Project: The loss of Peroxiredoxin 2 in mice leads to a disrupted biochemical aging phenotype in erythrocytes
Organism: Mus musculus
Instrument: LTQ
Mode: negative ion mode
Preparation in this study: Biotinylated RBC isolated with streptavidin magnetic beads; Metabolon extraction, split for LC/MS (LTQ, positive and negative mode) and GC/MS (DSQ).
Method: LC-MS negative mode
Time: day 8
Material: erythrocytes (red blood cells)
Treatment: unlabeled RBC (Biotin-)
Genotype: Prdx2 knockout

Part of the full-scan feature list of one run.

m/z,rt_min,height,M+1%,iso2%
264.9,0.56,5.0e5,4,2
132.1,0.56,1.1e5,-,-
530.8,0.56,5.5e4,9,5
339.0,0.56,2.0e4,9,-
191.0,0.57,4.5e4,9,-
450.8,0.57,1.9e4,-,-
185.0,0.58,8.5e4,-,-
362.8,0.59,5.0e4,-,-
289.0,0.59,1.5e4,-,-
460.5,0.60,2.6e4,-,-
558.5,0.60,1.5e4,-,-
171.1,0.61,4.9e4,10,-
115.1,0.61,3.2e4,-,-
130.1,0.61,2.3e4,-,-
269.0,0.61,2.0e4,-,-
195.0,0.61,5.0e5,-,-
292.8,0.61,2.9e5,1,-
390.6,0.61,2.9e5,-,-
488.5,0.61,2.1e5,-,-
143.0,0.61,1.2e5,6,-
586.4,0.61,1.1e5,-,-
117.2,0.61,2.6e4,12,-
684.4,0.61,2.4e4,-,-
366.8,0.61,2.4e4,-,-
562.5,0.61,1.6e4,-,-
356.9,0.62,1.5e4,-,-
506.0,0.63,2.2e4,-,-
603.7,0.63,1.5e4,-,-
132.2,0.64,6.8e4,-,-
146.1,0.64,5.7e4,-,-
244.0,0.64,3.2e4,-,-
133.0,0.64,4.6e5,3,28
611.1,0.64,4.5e4,-,-
230.0,0.64,4.2e4,-,-
708.8,0.64,2.9e4,-,-
207.0,0.64,2.1e4,-,-
327.7,0.64,2.1e4,-,-
147.2,0.64,1.6e4,-,-
341.7,0.64,1.6e4,-,-
461.8,0.65,3.8e4,-,-
303.0,0.65,2.5e4,-,-
195.9,0.66,9.5e4,15,-
193.8,0.66,7.8e4,-,-
197.7,0.66,6.1e4,-,-
515.2,0.66,4.7e4,-,-
460.5,0.66,4.4e4,-,-
462.3,0.66,4.3e4,-,-
182.0,0.66,4.3e4,-,-
168.0,0.66,3.6e4,-,-
141.0,0.66,3.2e4,-,-
464.4,0.66,3.1e4,-,-
184.0,0.66,1.9e4,-,-
99.2,0.66,2.4e5,-,-
200.9,0.66,4.6e4,-,-
465.5,0.66,3.8e4,-,-
463.5,0.66,3.2e4,-,-
522.3,0.66,2.5e4,-,-
512.7,0.66,1.9e4,-,-
199.9,0.66,1.7e4,-,-
396.6,0.67,9.4e4,-,-
214.9,0.67,8.2e4,13,-
398.6,0.67,6.0e4,-,-
230.9,0.67,4.2e4,-,-
109.1,0.67,3.5e4,-,-
155.0,0.67,3.4e4,-,-
157.1,0.67,3.1e4,-,-
111.0,0.67,3.1e4,-,-
159.0,0.67,2.7e4,-,-
226.9,0.67,2.7e4,-,-
286.7,0.67,2.2e4,-,-
520.5,0.67,1.9e4,-,-
210.9,0.67,1.8e4,-,-
209.0,0.67,1.8e4,-,-
524.5,0.67,1.6e4,-,-
119.0,0.68,1.9e5,-,-
121.1,0.68,7.4e4,-,-
203.0,0.68,7.4e4,24,-
218.9,0.68,6.8e4,-,-
252.6,0.68,4.3e4,-,-
176.9,0.68,3.7e4,-,-
412.6,0.68,3.3e4,-,-
137.0,0.68,3.3e4,-,-
566.2,0.68,3.2e4,53,-
586.4,0.68,3.1e4,-,-
276.7,0.68,3.1e4,-,-
458.6,0.68,3.0e4,-,-
540.1,0.68,2.8e4,-,-
486.7,0.68,2.7e4,-,-
490.6,0.68,2.6e4,-,-
402.8,0.68,2.5e4,-,-
224.9,0.68,2.5e4,-,-
459.6,0.68,2.4e4,-,-
380.7,0.68,2.4e4,-,-
404.5,0.68,2.3e4,-,-
439.8,0.68,2.3e4,-,-
489.5,0.68,2.3e4,-,-
629.3,0.68,2.2e4,-,-
240.9,0.68,2.2e4,-,-
574.4,0.68,2.1e4,-,-
649.5,0.68,2.1e4,-,-
420.6,0.68,2.0e4,-,-
278.9,0.68,2.0e4,-,-
562.7,0.68,2.0e4,-,-
522.7,0.68,2.0e4,-,-
282.8,0.68,2.0e4,-,-
583.3,0.68,1.9e4,-,-
441.7,0.68,1.9e4,-,-
202.3,0.68,1.9e4,-,-
298.8,0.68,1.9e4,-,-
573.4,0.68,1.9e4,-,-
330.8,0.68,1.9e4,-,-
470.7,0.68,1.9e4,-,-
413.7,0.68,1.9e4,-,-
454.7,0.68,1.9e4,-,-
308.8,0.68,1.8e4,-,-
688.4,0.68,1.8e4,-,-
324.3,0.68,1.8e4,-,-
582.3,0.68,1.7e4,-,-
445.7,0.68,1.7e4,-,-
510.6,0.68,1.7e4,-,-
496.8,0.68,1.6e4,-,-
736.9,0.68,1.5e4,-,-
642.3,0.68,1.5e4,-,-
294.8,0.68,1.5e4,-,-
305.1,0.68,1.5e5,-,-
125.1,0.68,8.2e4,-,-
305.9,0.68,6.7e4,-,-
250.8,0.68,6.6e4,-,-
434.6,0.68,5.3e4,26,-
334.6,0.68,4.9e4,27,-
633.2,0.68,4.4e4,-,-
433.8,0.68,4.0e4,-,-
388.7,0.68,4.0e4,27,-
302.6,0.68,4.0e4,-,-
440.6,0.68,3.8e4,-,-
451.7,0.68,3.8e4,48,-
634.2,0.68,3.7e4,63,-
478.5,0.68,3.5e4,49,-
356.6,0.68,3.3e4,-,-
671.1,0.68,3.2e4,61,-
618.4,0.68,3.1e4,64,-
644.5,0.68,3.1e4,61,-
442.6,0.68,3.0e4,-,-
436.7,0.68,3.0e4,-,-
519.7,0.68,2.9e4,-,-
432.7,0.68,2.9e4,-,-
538.7,0.68,2.9e4,-,-
591.8,0.68,2.9e4,-,-
596.6,0.68,2.8e4,46,-
718.1,0.68,2.8e4,-,-
630.4,0.68,2.8e4,-,-
655.3,0.68,2.8e4,-,-
500.7,0.68,2.8e4,-,-
416.9,0.68,2.7e4,-,-
613.3,0.68,2.7e4,-,-
346.8,0.68,2.6e4,-,-
411.9,0.68,2.6e4,-,-
518.5,0.68,2.6e4,-,-
532.4,0.68,2.5e4,-,-
506.5,0.68,2.5e4,-,-
599.4,0.68,2.5e4,-,-
408.6,0.68,2.5e4,-,-
552.3,0.68,2.4e4,-,-
443.7,0.68,2.3e4,-,-
471.7,0.68,2.3e4,-,-
482.6,0.68,2.3e4,-,-
476.5,0.68,2.3e4,-,-
602.9,0.68,2.3e4,-,-
288.9,0.68,2.3e4,-,-
528.3,0.68,2.3e4,-,-
570.4,0.68,2.2e4,-,-
612.2,0.68,2.2e4,-,-
449.8,0.68,2.2e4,-,-
628.3,0.68,2.2e4,-,-
127.1,0.68,2.2e4,-,-
430.7,0.68,2.1e4,-,-
646.3,0.68,2.1e4,-,-
537.8,0.68,2.1e4,-,-
656.3,0.68,2.1e4,-,-
624.7,0.68,2.1e4,57,-
444.8,0.68,2.1e4,-,-
368.8,0.68,2.1e4,-,-
403.8,0.68,2.1e4,-,-
429.8,0.68,2.1e4,-,-
529.4,0.68,2.1e4,-,-
694.2,0.68,2.0e4,-,-
588.4,0.68,2.0e4,-,-
498.9,0.68,2.0e4,-,-
617.5,0.68,2.0e4,-,-
559.4,0.68,2.0e4,-,-
446.5,0.68,2.0e4,-,-
541.8,0.68,1.9e4,-,-
608.5,0.68,1.9e4,-,-
621.5,0.68,1.9e4,-,-
507.5,0.68,1.9e4,-,-
590.6,0.68,1.9e4,-,-
638.4,0.68,1.9e4,-,-
658.2,0.68,1.9e4,-,-
560.7,0.68,1.9e4,-,-
438.7,0.68,1.8e4,-,-
